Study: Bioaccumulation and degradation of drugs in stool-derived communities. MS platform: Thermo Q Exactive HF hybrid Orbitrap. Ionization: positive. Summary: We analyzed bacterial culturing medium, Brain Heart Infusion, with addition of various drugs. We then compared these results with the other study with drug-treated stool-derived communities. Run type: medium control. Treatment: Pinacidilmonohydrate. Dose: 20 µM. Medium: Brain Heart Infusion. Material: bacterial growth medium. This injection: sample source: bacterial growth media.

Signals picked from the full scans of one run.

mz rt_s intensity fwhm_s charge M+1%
132.572 133 5.7e5 2 - -
232.129 133 5.4e5 3 - -
236.059 133 5.2e5 2 - -
257.150 133 5.1e5 6 - -
183.076 133 4.2e5 3 - -
132.575 133 4.1e5 2 - -
291.134 133 3.7e5 2 - -
380.218 133 3.5e5 3 - -
419.232 133 1.9e6 2 1 23
345.221 133 1.4e6 2 2 43
203.129 133 1.0e6 2 - -
317.182 133 9.6e5 3 - -
232.168 133 6.8e5 4 - -
193.097 133 6.3e5 2 - -
219.098 133 5.0e5 4 - -
303.211 133 4.6e5 3 - -
272.161 133 3.6e5 3 - -
266.114 133 3.6e5 3 - -
470.261 133 3.4e5 4 - -
338.182 134 2.0e6 2 1 18
233.103 134 1.8e6 2 - -
162.076 134 7.0e5 3 - -
228.123 134 5.6e5 2 - -
343.188 134 3.2e6 2 1 14
713.067 134 2.9e6 3 1 14
329.150 134 1.0e6 2 - -
474.235 134 8.1e5 2 1 37
719.058 134 5.5e5 3 - -
338.050 134 4.7e5 3 - -
226.118 134 4.6e5 2 - -
272.124 134 3.7e5 2 - -
531.795 134 3.6e5 2 - -
63.540 135 3.6e6 1 - -
132.066 135 2.6e6 2 - -
711.070 135 2.3e6 3 1 13
146.081 135 1.4e6 3 - -
717.061 135 1.3e6 3 - -
709.073 135 1.1e6 3 - -
279.098 135 1.0e6 3 - -
334.140 135 5.8e5 2 - -
446.054 135 5.0e5 2 - -
340.048 135 4.2e5 2 - -
63.790 135 4.2e5 2 - -
444.057 135 3.6e5 2 - -
202.082 135 2.7e6 2 - -
247.108 135 2.2e6 2 - -
185.056 135 1.1e6 2 - -
229.083 135 5.9e5 2 - -
130.050 135 5.5e5 4 - -
496.276 135 3.9e5 3 - -
160.108 135 2.7e6 3 - -
375.191 135 1.1e6 2 - -
490.276 135 1.1e6 4 - -
157.108 135 9.3e5 3 - -
332.128 135 9.2e5 2 - -
288.156 135 5.3e5 5 - -
167.118 135 4.8e5 2 - -
249.124 135 3.9e5 2 - -
279.137 136 4.5e6 2 - -
141.102 136 3.8e6 2 - -
216.098 136 3.8e6 3 - -
273.192 136 2.0e6 2 - -
63.790 136 1.4e6 2 - -
84.912 136 1.2e6 3 - -
199.071 136 1.2e6 3 - -
159.124 136 1.2e6 2 - -
63.791 136 9.1e5 2 - -
371.193 136 7.1e5 2 - -
256.130 136 6.4e5 2 - -
427.207 136 6.4e5 3 - -
194.129 136 5.2e5 2 - -
86.909 136 5.2e5 2 - -
223.107 136 5.0e5 2 - -
338.135 136 4.8e5 1 - -
498.329 136 3.6e5 2 - -
179.082 136 3.4e5 2 - -
229.064 136 4.2e6 2 - -
227.139 136 3.2e6 2 1 10
260.143 136 3.1e6 2 - -
196.097 136 2.1e6 2 - -
210.101 136 1.9e6 1 - -
287.172 136 1.7e6 2 - -
235.144 136 7.3e5 2 - -
417.216 136 6.5e5 4 - -
321.156 136 5.5e5 2 - -
84.081 137 2.5e6 2 - -
332.218 137 1.5e6 4 - -
477.238 137 1.2e6 3 - -
269.126 137 1.2e6 2 - -
601.335 137 1.0e6 2 - -
112.896 137 4.1e6 3 - -
146.060 137 4.0e6 2 - -
499.199 137 3.6e6 2 1 22
206.095 137 2.2e6 2 - -
215.139 137 1.4e6 2 - -
96.310 137 1.1e6 2 - -
515.194 137 8.0e5 2 - -
96.312 137 7.6e5 2 - -
554.337 137 6.5e5 5 - -
213.160 137 6.2e5 4 - -
210.129 137 3.8e6 2 - -
144.081 137 3.7e6 2 - -
91.055 137 3.2e6 2 - -
664.191 137 2.6e6 2 - -
159.092 137 2.5e6 2 - -
132.081 137 1.7e6 3 - -
145.108 137 1.7e6 3 - -
190.086 137 1.5e6 2 - -
93.070 137 1.5e6 2 - -
207.113 137 1.3e6 2 - -
146.165 137 1.3e6 6 - -
77.039 137 1.2e6 3 - -
354.942 137 1.2e6 1 - -
712.413 137 7.4e5 2 - -
272.161 137 6.8e5 2 - -
148.076 137 6.7e5 2 - -
457.196 138 2.9e6 2 - -
484.044 138 2.6e6 2 - -
130.065 138 2.5e6 3 - -
648.068 138 1.9e6 2 - -
545.118 138 1.5e6 2 - -
315.182 138 1.4e6 2 - -
315.931 138 1.3e6 2 - -
114.893 138 1.3e6 3 - -
353.138 138 1.1e6 2 - -
537.155 138 9.9e5 2 - -
102.047 138 8.9e5 2 - -
105.070 138 8.0e5 2 - -
60.500 138 7.6e5 2 - -
282.049 138 3.3e6 3 - -
528.995 138 2.6e6 2 - -
404.135 138 2.5e6 2 - -
437.216 138 1.7e6 3 - -
447.031 138 1.5e6 2 - -
244.093 138 1.5e6 2 - -
201.089 138 1.2e6 3 - -
297.132 138 1.2e6 2 - -
602.366 138 1.1e6 2 - -
112.051 138 9.8e5 3 - -
314.207 138 8.7e5 5 - -
317.928 138 6.2e5 3 - -
629.246 138 5.6e5 2 - -
131.118 139 4.0e6 2 - -
409.921 139 3.3e6 2 - -
206.886 139 3.0e6 3 - -
411.049 139 2.8e6 1 - -
124.923 139 1.9e6 2 - -
399.260 139 1.8e6 6 - -
471.201 139 1.4e6 3 - -
117.102 139 1.3e6 3 - -
331.117 139 9.4e5 2 - -
290.847 139 4.3e6 3 - -
252.046 139 2.4e6 3 - -
293.973 139 1.7e6 2 - -
114.092 139 1.5e6 5 - -
465.175 139 1.3e6 2 - -
302.150 139 1.2e6 4 - -
301.095 139 1.1e6 5 - -
249.127 139 1.1e6 2 - -
208.884 139 6.8e5 2 - -
265.112 139 3.8e6 3 - -
433.245 139 2.5e6 3 1 29
553.335 139 2.3e6 6 - -
173.129 139 2.3e6 3 - -
427.219 139 2.0e6 2 - -
459.898 139 1.7e6 2 - -
345.184 139 1.7e6 2 - -
544.987 139 1.7e6 1 - -
292.845 139 1.6e6 2 - -
377.934 139 1.4e6 2 - -
488.096 139 1.0e6 2 - -
543.860 139 1.0e6 2 - -
75.032 139 7.5e5 2 - -
280.819 139 6.2e5 3 - -
79.990 139 5.9e5 4 - -
313.143 139 5.8e5 4 - -
87.094 140 1.5e6 2 - -
132.528 140 1.5e6 3 - -
441.234 140 7.9e5 2 - -
524.308 140 1.9e6 4 - -
195.160 140 1.4e6 3 - -
131.676 140 9.3e5 3 - -
400.264 140 5.7e5 4 - -
242.161 140 2.2e6 4 - -
305.067 140 1.8e6 3 - -
431.233 140 1.5e6 3 - -
469.188 140 1.1e6 5 - -
548.307 140 9.9e5 3 - -
391.208 140 8.0e5 3 - -
227.152 140 7.8e5 4 - -
334.180 140 7.3e5 2 - -
289.195 140 4.4e5 2 - -
295.165 141 2.7e6 3 - -
618.260 141 1.9e6 2 - -
300.042 141 1.7e6 2 - -
569.770 141 1.1e6 2 - -
728.408 141 7.9e5 3 - -
171.113 141 7.8e5 4 - -
607.381 141 7.3e5 2 - -
196.097 141 1.8e6 2 - -
